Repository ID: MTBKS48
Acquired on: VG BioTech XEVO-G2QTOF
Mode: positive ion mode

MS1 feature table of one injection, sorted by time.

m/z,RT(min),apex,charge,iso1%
215.177,9.76,7.4e2,-,-
307.224,9.76,4.4e2,-,-
454.295,9.76,4.2e2,1,30
139.988,9.76,9.2e2,-,-
141.984,9.76,3.9e2,-,-
184.985,9.76,7.1e2,-,-
325.232,9.76,6.3e2,-,-
90.508,9.76,4.1e2,-,-
111.523,9.76,3.6e2,-,-
511.232,9.77,9.3e2,2,73
497.346,9.78,8.2e2,-,-
965.528,9.78,4.6e2,-,-
512.732,9.79,4.7e2,-,-
365.273,9.79,4.3e2,-,-
623.430,9.79,1.0e3,1,41
497.338,9.79,8.6e2,-,-
512.240,9.79,6.4e2,-,-
624.426,9.79,4.1e2,-,-
512.729,9.80,3.9e2,-,-
511.729,9.80,4.7e2,-,-
512.234,9.81,6.7e2,-,-
965.544,9.81,6.6e2,-,-
804.496,9.81,9.1e2,1,30
349.129,9.82,4.8e2,-,-
335.261,9.82,8.6e2,-,-
511.239,9.82,1.0e3,1,44
336.258,9.82,4.5e2,-,-
351.137,9.83,3.8e2,-,-
184.985,9.83,7.7e2,-,-
511.743,9.83,7.6e2,-,-
156.989,9.83,3.5e2,-,-
278.220,9.83,5.7e2,-,-
365.264,9.83,4.7e2,1,27
215.177,9.84,7.0e2,-,-
335.261,9.84,6.5e2,-,-
965.549,9.84,4.2e2,-,-
304.265,9.85,4.2e2,-,-
259.204,9.85,4.0e2,-,-
234.192,9.85,3.9e2,-,-
278.217,9.85,7.9e2,1,13
511.734,9.85,4.3e2,2,94
496.344,9.85,5.9e2,-,-
623.440,9.86,3.5e2,-,-
326.247,9.86,4.8e2,-,-
135.117,9.86,4.2e2,-,-
156.990,9.86,3.6e2,-,-
139.990,9.86,7.3e2,-,-
149.133,9.86,4.6e2,-,-
304.261,9.87,6.2e2,-,-
511.232,9.87,3.7e2,-,-
313.273,9.90,9.2e2,-,-
307.226,9.90,3.9e2,-,-
295.226,9.90,4.1e2,-,-
141.988,9.90,4.0e2,-,-
216.179,9.90,3.5e2,-,-
90.509,9.91,4.9e2,-,-
110.019,9.91,3.7e2,-,-
139.990,9.91,5.7e2,-,-
307.232,9.91,3.7e2,-,-
223.989,9.92,3.9e2,-,-
184.988,9.93,6.9e2,-,-
277.223,9.94,5.7e2,-,-
111.522,9.95,4.2e2,-,-
907.575,9.95,3.6e2,-,-
141.984,9.95,3.7e2,-,-
271.989,9.95,3.7e2,-,-
614.424,9.96,5.6e2,-,-
907.590,9.96,6.2e2,-,-
314.272,9.96,7.9e2,-,-
277.215,9.96,6.2e2,-,-
813.427,9.96,4.5e2,-,-
314.279,9.97,7.4e2,1,16
110.021,9.97,3.5e2,-,-
820.517,9.97,3.9e2,-,-
297.145,9.97,3.8e2,-,-
907.573,9.98,6.5e2,-,-
615.406,9.98,5.6e2,-,-
478.328,9.98,7.0e2,-,-
814.421,9.98,3.7e2,-,-
820.529,9.98,4.7e2,-,-
510.218,9.98,3.7e2,1,24
950.643,9.99,5.4e2,1,37
393.232,9.99,3.8e2,-,-
393.241,10.00,6.1e2,-,-
907.575,10.00,5.0e2,-,-
314.276,10.00,5.9e2,-,-
479.334,10.00,4.5e2,-,-
365.274,10.00,3.8e2,-,-
993.673,10.00,5.5e2,-,-
479.326,10.00,3.7e2,-,-
950.629,10.00,5.9e2,-,-
437.279,10.00,6.5e2,-,-
534.293,10.00,4.9e2,-,-
314.030,10.01,8.4e2,-,-
813.421,10.01,3.7e2,-,-
615.414,10.01,3.7e2,-,-
297.648,10.01,3.7e2,-,-
296.140,10.01,3.7e2,-,-
314.280,10.01,3.9e2,-,-
499.347,10.02,9.9e2,-,-
525.297,10.02,7.2e2,-,-
277.180,10.02,7.5e2,-,-
614.400,10.02,4.7e2,-,-
771.958,10.02,3.5e2,-,-
525.307,10.02,6.0e2,-,-
282.281,10.02,3.5e2,-,-
296.148,10.03,5.4e2,-,-
524.796,10.03,6.7e2,1,49
184.071,10.03,4.4e2,-,-
525.806,10.03,3.6e2,-,-
184.075,10.03,3.7e2,-,-
337.275,10.04,3.9e2,-,-
455.306,10.04,8.3e2,-,-
298.144,10.04,5.3e2,-,-
534.290,10.04,4.7e2,-,-
240.100,10.04,8.5e2,-,-
524.804,10.04,8.1e2,-,-
277.177,10.04,4.9e2,-,-
522.296,10.04,4.4e2,-,-
525.296,10.05,4.6e2,-,-
184.985,10.05,7.8e2,-,-
522.352,10.06,5.9e2,-,-
223.989,10.06,4.3e2,-,-
295.227,10.06,4.2e2,-,-
522.277,10.06,3.7e2,-,-
90.509,10.06,3.9e2,-,-
140.995,10.07,3.6e2,-,-
278.218,10.07,4.8e2,-,-
178.988,10.07,3.7e2,-,-
625.440,10.08,8.6e2,-,-
295.231,10.08,4.9e2,1,17
186.982,10.08,4.7e2,-,-
454.286,10.09,4.6e2,-,-
625.448,10.09,9.5e2,1,51
223.989,10.09,5.6e2,-,-
141.984,10.09,6.5e2,-,-
90.507,10.10,6.0e2,-,-
295.231,10.10,3.8e2,-,-
626.452,10.10,5.0e2,-,-
110.021,10.10,4.4e2,-,-
129.054,10.11,5.1e2,-,-
111.521,10.11,3.6e2,-,-
625.461,10.11,3.9e2,-,-
111.520,10.14,4.2e2,-,-
184.986,10.14,8.8e2,-,-
110.020,10.14,4.2e2,-,-
91.503,10.16,4.1e2,-,-
186.981,10.16,4.7e2,-,-
481.311,10.17,5.1e2,-,-
111.522,10.17,5.7e2,-,-
277.217,10.17,3.8e2,-,-
112.519,10.17,3.8e2,-,-
277.220,10.18,5.2e2,-,-
481.320,10.19,3.8e2,1,15
184.988,10.20,7.0e2,-,-
111.525,10.21,3.5e2,-,-
116.070,10.22,3.5e2,-,-
140.995,10.22,4.0e2,-,-
130.049,10.23,3.7e2,-,-
90.508,10.24,4.3e2,-,-
223.989,10.25,5.4e2,-,-
90.507,10.25,5.9e2,-,-
113.017,10.25,4.3e2,-,-
156.989,10.26,4.3e2,-,-
90.510,10.26,3.7e2,-,-
523.353,10.26,4.5e2,-,-
597.413,10.27,5.4e2,-,-
223.986,10.27,4.1e2,-,-
186.983,10.28,3.8e2,-,-
276.056,10.28,3.8e2,-,-
609.453,10.28,7.9e2,-,-
130.051,10.29,3.9e2,-,-
110.019,10.29,3.8e2,-,-
279.092,10.29,3.7e2,-,-
141.983,10.29,6.6e2,-,-
610.455,10.30,3.7e2,-,-
771.504,10.30,4.3e2,-,-
140.993,10.30,4.5e2,-,-
186.980,10.30,3.6e2,-,-
609.442,10.31,5.1e2,-,-
609.441,10.33,3.8e2,-,-
186.982,10.34,4.7e2,-,-
223.987,10.34,5.4e2,-,-
184.986,10.34,9.0e2,-,-
182.961,10.35,5.0e2,-,-
141.983,10.35,5.0e2,-,-
184.984,10.36,7.8e2,-,-
111.520,10.37,3.9e2,-,-
141.985,10.38,4.5e2,-,-
182.964,10.38,4.1e2,-,-
111.523,10.38,4.7e2,-,-
186.981,10.39,4.8e2,-,-
110.020,10.41,4.3e2,-,-
279.090,10.43,4.8e2,-,-
141.983,10.43,5.2e2,-,-
111.521,10.44,5.3e2,-,-
309.115,10.44,4.7e2,-,-
548.374,10.45,5.4e2,-,-
307.119,10.45,9.7e2,-,-
548.364,10.45,4.5e2,1,27
116.071,10.46,4.8e2,-,-
186.979,10.46,3.5e2,-,-
223.989,10.47,8.9e2,-,-
468.311,10.47,4.2e2,-,-
284.915,10.47,3.9e2,-,-
90.507,10.48,6.2e2,-,-
130.049,10.48,4.0e2,-,-
91.505,10.49,5.8e2,-,-
227.198,10.49,4.1e2,-,-
501.383,10.49,3.7e2,-,-
186.982,10.50,4.4e2,-,-
511.353,10.51,3.8e2,-,-
227.201,10.51,6.0e2,-,-
284.912,10.51,3.6e2,-,-
178.991,10.52,3.5e2,-,-
140.996,10.53,4.7e2,-,-
223.992,10.54,4.8e2,-,-
111.521,10.54,6.5e2,-,-
186.987,10.55,4.0e2,-,-
91.505,10.56,4.0e2,-,-
186.980,10.56,3.8e2,-,-
284.909,10.56,3.8e2,-,-
195.993,10.57,3.8e2,-,-
182.961,10.58,6.0e2,-,-
178.990,10.58,3.9e2,-,-
261.224,10.59,1.0e3,-,-
156.989,10.59,4.8e2,-,-
261.221,10.60,9.9e2,-,-
223.988,10.60,7.7e2,-,-
354.268,10.60,3.6e2,-,-
353.277,10.61,5.3e2,-,-
186.981,10.61,5.5e2,-,-
279.093,10.61,3.6e2,-,-
113.017,10.61,3.5e2,-,-
335.254,10.62,4.4e2,-,-
90.508,10.62,6.5e2,-,-
111.520,10.62,4.7e2,-,-
112.518,10.62,3.5e2,-,-
353.271,10.63,5.4e2,-,-
140.993,10.63,3.7e2,-,-
141.983,10.64,7.4e2,-,-
113.017,10.64,3.8e2,-,-
112.517,10.65,4.1e2,-,-
313.279,10.65,3.9e2,-,-
182.964,10.66,4.6e2,-,-
90.509,10.67,6.0e2,-,-
284.912,10.67,3.9e2,-,-
186.979,10.69,3.9e2,-,-
111.522,10.70,5.2e2,-,-
182.966,10.70,3.6e2,-,-
335.259,10.70,4.9e2,-,-
313.274,10.70,4.5e2,-,-
262.224,10.72,1.0e3,-,-
335.262,10.73,9.8e2,-,-
244.217,10.73,5.2e2,-,-
223.990,10.74,3.9e2,-,-
335.258,10.75,7.9e2,-,-
354.269,10.75,8.4e2,-,-
184.986,10.76,4.0e2,-,-
112.020,10.77,5.4e2,-,-
139.987,10.77,4.5e2,-,-
366.302,10.80,3.6e2,-,-
368.424,10.81,6.3e2,-,-
279.097,10.82,4.9e2,-,-
615.431,10.82,4.4e2,-,-
524.371,10.83,4.8e2,-,-
780.566,10.84,6.7e2,-,-
285.243,10.84,4.2e2,-,-
282.279,10.84,6.4e2,-,-
805.522,10.84,3.5e2,-,-
524.375,10.85,5.2e2,-,-
615.423,10.85,4.0e2,-,-
466.402,10.85,3.6e2,-,-
524.366,10.85,4.8e2,-,-
282.281,10.85,8.4e2,-,-
609.265,10.85,7.7e2,-,-
656.276,10.86,8.9e2,1,21
377.328,10.86,4.6e2,-,-
609.449,10.86,4.6e2,-,-
510.435,10.86,5.8e2,1,39
223.987,10.86,3.6e2,1,26
267.269,10.86,4.5e2,-,-
609.459,10.86,4.3e2,-,-
595.265,10.87,5.4e2,-,-
780.546,10.87,1.0e3,-,-
756.553,10.87,5.0e2,-,-
283.270,10.87,7.1e2,-,-
595.251,10.87,4.8e2,-,-
778.532,10.88,3.6e2,-,-
422.388,10.88,5.7e2,1,38
267.268,10.88,6.1e2,-,-
778.545,10.88,4.4e2,-,-
758.572,10.88,4.7e2,-,-
600.416,10.88,3.6e2,-,-
406.294,10.89,4.2e2,-,-
599.446,10.89,3.6e2,-,-
283.265,10.89,8.4e2,-,-
512.414,10.89,3.8e2,-,-
600.450,10.89,4.7e2,-,-
336.328,10.89,4.5e2,1,20
556.439,10.89,6.6e2,-,-
599.427,10.90,8.3e2,-,-
282.277,10.90,7.5e2,-,-
962.496,10.90,3.8e2,-,-
338.344,10.90,3.8e2,-,-
581.421,10.90,6.1e2,-,-
547.353,10.90,4.0e2,-,-
255.234,10.90,3.8e2,-,-
761.480,10.90,4.7e2,-,-
526.398,10.90,5.7e2,-,-
282.282,10.90,9.6e2,-,-
961.492,10.90,7.3e2,-,-
758.564,10.90,6.2e2,-,-
512.418,10.90,5.5e2,-,-
264.241,10.90,5.3e2,-,-
527.407,10.90,3.8e2,-,-
468.382,10.91,4.0e2,-,-
555.460,10.91,3.8e2,-,-
399.191,10.91,3.6e2,-,-
510.431,10.93,9.1e2,-,-
451.366,10.93,7.1e2,-,-
489.314,10.93,6.1e2,-,-
658.470,10.93,5.7e2,1,38
421.341,10.93,5.6e2,-,-
702.534,10.93,3.5e2,-,-
445.292,10.93,8.7e2,-,-
496.424,10.93,7.1e2,1,34
409.376,10.93,4.9e2,-,-
658.514,10.93,4.8e2,-,-
679.434,10.93,4.1e2,1,38
424.362,10.93,3.9e2,-,-
399.200,10.93,3.9e2,-,-
381.246,10.93,3.8e2,-,-
591.382,10.93,5.3e2,-,-
435.286,10.93,4.7e2,-,-
451.359,10.93,4.1e2,1,35
512.429,10.93,3.9e2,-,-
658.458,10.93,3.7e2,-,-
633.406,10.93,3.6e2,-,-
283.265,10.93,8.9e2,-,-
401.268,10.93,8.4e2,-,-
364.340,10.93,7.1e2,-,-
600.414,10.93,7.0e2,-,-
503.341,10.93,6.6e2,-,-
527.432,10.93,4.7e2,-,-
615.402,10.94,6.8e2,-,-
251.050,10.94,5.2e2,-,-
259.171,10.94,4.0e2,-,-
245.225,10.94,6.8e2,-,-
357.241,10.94,6.4e2,-,-
756.546,10.94,4.0e2,-,-
600.428,10.94,4.7e2,-,-
443.339,10.94,3.7e2,-,-
163.113,10.94,3.6e2,-,-
422.353,10.94,3.6e2,-,-
599.427,10.94,6.3e2,-,-
465.377,10.94,9.0e2,-,-
635.419,10.94,6.8e2,-,-
188.961,10.94,5.6e2,-,-
780.560,10.94,5.0e2,-,-
146.981,10.94,3.7e2,-,-
504.337,10.95,4.0e2,-,-
297.084,10.95,4.6e2,-,-
1007.542,10.95,3.6e2,-,-
144.984,10.95,6.1e2,-,-
378.348,10.95,4.6e2,-,-
501.089,10.95,3.9e2,-,-
245.228,10.95,9.5e2,1,29
267.269,10.96,7.0e2,-,-
371.102,10.96,4.9e2,-,-
723.463,10.96,4.2e2,-,-
963.509,10.96,7.9e2,-,-
658.516,10.96,5.2e2,-,-
264.240,10.96,5.4e2,-,-
415.276,10.96,4.9e2,-,-
623.291,10.96,4.2e2,-,-
702.548,10.96,3.6e2,-,-
191.180,10.96,7.5e2,-,-
554.463,10.96,9.5e2,-,-
337.274,10.96,7.5e2,1,29
392.316,10.96,5.6e2,-,-
679.445,10.96,4.3e2,-,-
289.258,10.96,3.6e2,-,-
109.100,10.97,3.5e2,-,-
190.957,10.97,7.3e2,-,-
267.265,10.97,7.2e2,-,-
196.063,10.97,5.8e2,-,-
597.409,10.97,5.0e2,-,-
584.435,10.97,4.1e2,-,-
614.487,10.97,9.4e2,-,-
658.501,10.97,5.6e2,-,-
548.359,10.97,4.3e2,-,-
146.979,10.97,4.2e2,-,-
181.117,10.97,4.2e2,-,-
277.217,10.97,4.0e2,-,-
964.512,10.97,3.9e2,-,-
466.396,10.97,9.2e2,-,-
352.325,10.97,9.0e2,-,-
355.283,10.97,5.6e2,-,-
963.483,10.97,4.0e2,1,58
